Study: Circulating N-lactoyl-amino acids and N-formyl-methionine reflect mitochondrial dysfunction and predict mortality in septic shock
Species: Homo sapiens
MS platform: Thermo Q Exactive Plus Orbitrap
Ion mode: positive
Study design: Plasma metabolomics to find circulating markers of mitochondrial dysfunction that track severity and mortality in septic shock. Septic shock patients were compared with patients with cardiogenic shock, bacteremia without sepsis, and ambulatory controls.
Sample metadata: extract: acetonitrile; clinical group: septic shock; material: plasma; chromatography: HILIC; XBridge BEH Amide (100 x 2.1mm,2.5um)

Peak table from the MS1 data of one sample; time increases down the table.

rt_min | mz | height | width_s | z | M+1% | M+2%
3.69 | 311.548 | 7.8e4 | 17 | - | - | -
3.71 | 336.053 | 1.6e6 | 19 | - | - | -
3.71 | 302.123 | 1.4e6 | 5 | - | - | -
3.71 | 199.083 | 1.2e6 | 17 | 1 | 10 | -
3.71 | 181.072 | 1.0e6 | 9 | - | - | -
3.71 | 393.050 | 1.0e6 | 19 | - | - | -
3.71 | 342.044 | 1.0e6 | 18 | - | - | -
3.71 | 127.050 | 8.1e5 | 8 | - | - | -
3.71 | 145.032 | 5.7e5 | 14 | - | - | -
3.71 | 126.022 | 5.5e5 | 5 | - | - | -
3.71 | 442.059 | 5.5e5 | 22 | - | - | -
3.71 | 283.050 | 5.3e5 | 17 | - | - | -
3.71 | 552.060 | 5.2e5 | 20 | - | - | -
3.71 | 287.044 | 5.1e5 | 18 | - | - | -
3.71 | 198.043 | 4.5e5 | 5 | - | - | -
3.71 | 128.046 | 4.3e5 | 14 | - | - | -
3.71 | 389.056 | 4.2e5 | 19 | - | - | -
3.71 | 111.044 | 4.1e5 | 14 | - | - | -
3.71 | 271.206 | 4.0e5 | 6 | - | - | -
3.71 | 456.332 | 3.6e5 | 6 | - | - | -
3.71 | 205.064 | 3.4e5 | 7 | - | - | -
3.71 | 181.038 | 3.1e5 | 19 | - | - | -
3.71 | 159.077 | 2.9e5 | 9 | - | - | -
3.71 | 394.134 | 2.7e5 | 5 | - | - | -
3.71 | 168.033 | 2.5e5 | 5 | 1 | 22 | -
3.71 | 76.039 | 2.4e5 | 12 | - | - | -
3.71 | 495.062 | 2.4e5 | 21 | - | - | -
3.71 | 79.006 | 2.1e5 | 12 | - | - | -
3.71 | 221.190 | 2.1e5 | 6 | - | - | -
3.71 | 253.195 | 2.0e5 | 4 | - | - | -
3.71 | 683.198 | 2.0e5 | 5 | - | - | -
3.71 | 493.181 | 2.0e5 | 5 | - | - | -
3.71 | 605.062 | 2.0e5 | 24 | - | - | -
3.71 | 124.039 | 2.0e5 | 14 | - | - | -
3.71 | 103.039 | 1.9e5 | 5 | - | - | -
3.71 | 79.450 | 1.9e5 | 7 | - | - | -
3.71 | 97.065 | 1.9e5 | 8 | - | - | -
3.71 | 397.044 | 1.8e5 | 12 | - | - | -
3.71 | 182.081 | 1.8e5 | 9 | - | - | -
3.71 | 339.048 | 1.8e5 | 11 | - | - | -
3.71 | 194.066 | 1.8e5 | 5 | - | - | -
3.71 | 158.081 | 1.6e5 | 13 | - | - | -
3.71 | 71.061 | 1.4e5 | 4 | - | - | -
3.71 | 137.071 | 1.3e5 | 31 | - | - | -
3.71 | 301.118 | 1.2e5 | 13 | - | - | -
3.71 | 79.672 | 1.2e5 | 18 | - | - | -
3.71 | 872.077 | 1.2e5 | 19 | - | - | -
3.71 | 141.077 | 1.1e5 | 7 | - | - | -
3.71 | 341.045 | 1.0e5 | 17 | - | - | -
3.71 | 118.050 | 1.0e5 | 13 | - | - | -
3.71 | 234.041 | 9.3e4 | 15 | - | - | -
3.71 | 603.065 | 9.2e4 | 18 | - | - | -
3.71 | 723.052 | 9.1e4 | 17 | - | - | -
3.71 | 378.177 | 8.9e4 | 14 | - | - | -
3.71 | 105.034 | 8.1e4 | 12 | - | - | -
3.73 | 170.118 | 1.3e6 | 5 | - | - | -
3.73 | 100.076 | 1.1e6 | 5 | - | - | -
3.73 | 500.286 | 1.0e6 | 5 | 1 | 28 | -
3.73 | 74.097 | 9.6e5 | 8 | - | - | -
3.73 | 111.055 | 8.4e5 | 5 | - | - | -
3.73 | 144.066 | 8.3e5 | 12 | 1 | 10 | -
3.73 | 332.134 | 7.3e5 | 5 | - | - | -
3.73 | 114.091 | 7.0e5 | 84 | - | - | -
3.73 | 222.097 | 6.8e5 | 3 | - | - | -
3.73 | 100.055 | 6.7e5 | 7 | - | - | -
3.73 | 114.055 | 5.1e5 | 17 | - | - | -
3.73 | 139.076 | 4.2e5 | 5 | - | - | -
3.73 | 203.049 | 4.2e5 | 3 | - | - | -
3.73 | 138.055 | 4.1e5 | 6 | - | - | -
3.73 | 224.092 | 4.1e5 | 5 | - | - | -
3.73 | 190.107 | 4.0e5 | 5 | - | - | -
3.73 | 149.081 | 4.0e5 | 7 | - | - | -
3.73 | 110.035 | 3.4e5 | 11 | - | - | -
3.73 | 168.066 | 3.2e5 | 6 | - | - | -
3.73 | 195.040 | 3.1e5 | 5 | - | - | -
3.73 | 262.111 | 2.8e5 | 6 | - | - | -
3.73 | 98.060 | 2.7e5 | 11 | - | - | -
3.73 | 154.038 | 2.7e5 | 7 | - | - | -
3.73 | 167.107 | 2.6e5 | 6 | - | - | -
3.73 | 127.076 | 2.6e5 | 6 | - | - | -
3.73 | 142.123 | 2.5e5 | 5 | - | - | -
3.73 | 81.034 | 2.5e5 | 15 | - | - | -
3.73 | 81.070 | 2.2e5 | 5 | - | - | -
3.73 | 126.055 | 2.0e5 | 8 | - | - | -
3.73 | 146.081 | 2.0e5 | 8 | - | - | -
3.73 | 269.059 | 1.9e5 | 5 | - | - | -
3.73 | 182.102 | 1.9e5 | 9 | - | - | -
3.73 | 95.086 | 1.9e5 | 8 | - | - | -
3.73 | 99.055 | 1.8e5 | 76 | - | - | -
3.73 | 189.132 | 1.8e5 | 14 | - | - | -
3.73 | 107.049 | 1.8e5 | 9 | - | - | -
3.73 | 269.093 | 1.8e5 | 8 | - | - | -
3.73 | 160.133 | 1.7e5 | 7 | - | - | -
3.73 | 136.014 | 1.7e5 | 8 | - | - | -
3.73 | 144.982 | 1.6e5 | 21 | - | - | -
3.73 | 317.123 | 1.6e5 | 6 | - | - | -
3.73 | 244.100 | 1.5e5 | 5 | - | - | -
3.73 | 141.066 | 1.5e5 | 14 | - | - | -
3.73 | 111.081 | 1.5e5 | 6 | - | - | -
3.73 | 217.107 | 1.5e5 | 7 | - | - | -
